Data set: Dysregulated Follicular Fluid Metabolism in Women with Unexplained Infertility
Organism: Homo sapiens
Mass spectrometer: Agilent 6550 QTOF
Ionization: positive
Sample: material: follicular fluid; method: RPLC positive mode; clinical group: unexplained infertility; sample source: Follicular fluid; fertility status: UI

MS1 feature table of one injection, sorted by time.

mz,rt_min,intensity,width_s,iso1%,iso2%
694.6395,11.90,4.2e3,34,-,-
831.7229,11.90,3.4e3,13,-,-
946.7726,11.90,3.4e3,15,61,-
671.5642,11.90,2.3e3,23,54,-
695.5637,11.90,2.3e3,23,49,-
835.7444,11.90,2.0e3,13,-,-
863.6811,11.90,1.8e3,16,-,-
161.1296,11.90,1.8e3,15,-,-
673.5801,11.90,1.6e3,18,49,-
720.6457,11.90,1.6e3,25,-,-
243.2061,11.90,1.3e3,21,-,-
147.1134,11.90,1.3e3,16,-,-
649.5812,11.90,1.1e3,15,-,-
175.1442,11.90,1.1e3,13,-,-
257.2220,11.90,9.8e2,16,-,-
632.6235,11.90,9.5e2,29,-,-
696.6453,11.90,8.3e2,19,-,-
313.2705,11.90,8.2e2,18,-,-
714.6073,11.90,6.9e2,16,-,-
115.0522,11.90,6.5e2,13,-,-
630.6082,11.90,4.9e2,18,-,-
883.7601,11.94,1.4e4,16,73,39
551.4950,11.94,1.3e4,15,35,9
862.7732,11.94,1.3e4,20,52,-
912.7884,11.94,1.1e4,20,57,-
936.7892,11.94,2.1e3,23,71,-
972.7874,11.94,1.8e3,20,62,-
837.7595,11.94,1.8e3,16,-,-
629.5381,11.94,1.6e3,50,-,-
934.7757,11.94,1.5e3,15,-,-
625.5093,11.94,1.4e3,15,-,-
946.8284,11.94,1.4e3,15,53,-
623.4941,11.94,1.1e3,13,-,-
287.2680,11.94,7.3e2,15,-,-
954.8334,12.00,1.6e4,19,54,-
914.8033,12.00,1.6e4,19,56,-
916.8182,12.00,1.4e4,19,54,-
874.6572,12.00,1.3e4,34,58,-
864.7877,12.00,7.8e3,19,52,18
907.7580,12.00,6.7e3,11,76,44
781.6082,12.00,5.9e3,54,-,-
976.8182,12.00,4.8e3,19,65,-
974.8030,12.00,3.2e3,19,71,-
938.8012,12.00,3.1e3,22,58,-
942.8260,12.00,2.7e3,24,-,-
898.6549,12.00,2.3e3,33,59,-
941.8139,12.00,2.1e3,27,-,-
932.7668,12.00,1.0e3,11,-,-
793.6416,12.00,1.0e3,19,-,-
964.8152,12.00,9.4e2,16,-,-
767.6263,12.00,8.5e2,13,-,-
754.5781,12.00,6.2e2,34,-,-
339.2839,12.00,5.5e2,19,-,-
866.6533,12.04,7.1e3,33,53,-
978.8335,12.04,5.6e3,19,61,-
980.8483,12.04,3.9e3,19,63,-
919.8355,12.04,3.7e3,21,-,-
777.6356,12.04,1.6e3,28,-,-
966.8281,12.04,1.0e3,16,-,-
680.6242,12.04,9.2e2,16,-,-
919.6970,12.04,8.0e2,16,-,-
902.6903,12.12,1.7e4,37,-,-
900.6735,12.12,8.6e3,36,-,-
892.6680,12.12,2.0e3,37,71,-
124.9974,12.12,9.1e2,44,-,-
842.6515,12.17,5.2e3,44,54,-
894.6829,12.17,4.2e3,60,65,-
844.6673,12.21,2.6e3,44,53,-
967.8134,12.21,8.3e2,31,-,-
821.6373,12.30,1.0e4,69,-,-
928.7029,12.30,1.5e3,47,73,-
930.7189,12.30,1.5e3,43,71,-
920.6979,12.30,1.2e3,48,74,-
918.6842,12.30,1.1e3,34,-,-
847.6533,12.30,9.4e2,18,-,-
358.2220,12.30,6.3e2,21,-,-
906.7177,12.34,1.5e4,58,48,-
870.6823,12.34,5.9e3,63,56,-
372.2398,12.34,1.2e3,23,-,-
831.6935,12.39,1.1e4,79,55,-
840.6892,12.39,1.0e4,69,-,-
426.3131,12.39,2.0e3,47,53,-
896.6954,12.46,2.2e3,64,-,-
856.7028,12.52,1.3e4,68,51,-
820.1415,12.52,2.0e3,41,79,-
792.6797,12.52,1.5e3,50,-,-
833.1470,12.56,1.5e3,38,-,-
932.7335,12.56,1.5e3,44,67,-
823.1474,12.56,1.2e3,20,-,-
842.1409,12.56,1.1e3,26,-,-
833.6970,12.63,6.0e3,57,59,-
834.1547,12.63,2.2e3,48,-,-
413.3047,12.63,1.2e3,41,-,-
923.7160,12.63,1.1e3,35,-,-
826.1623,12.63,1.1e3,21,-,-
598.4798,12.63,9.0e2,57,-,-
872.6962,12.68,3.2e3,80,-,-
835.1556,12.68,2.0e3,37,-,-
837.1638,12.68,1.8e3,34,-,-
828.1516,12.68,1.3e3,23,-,-
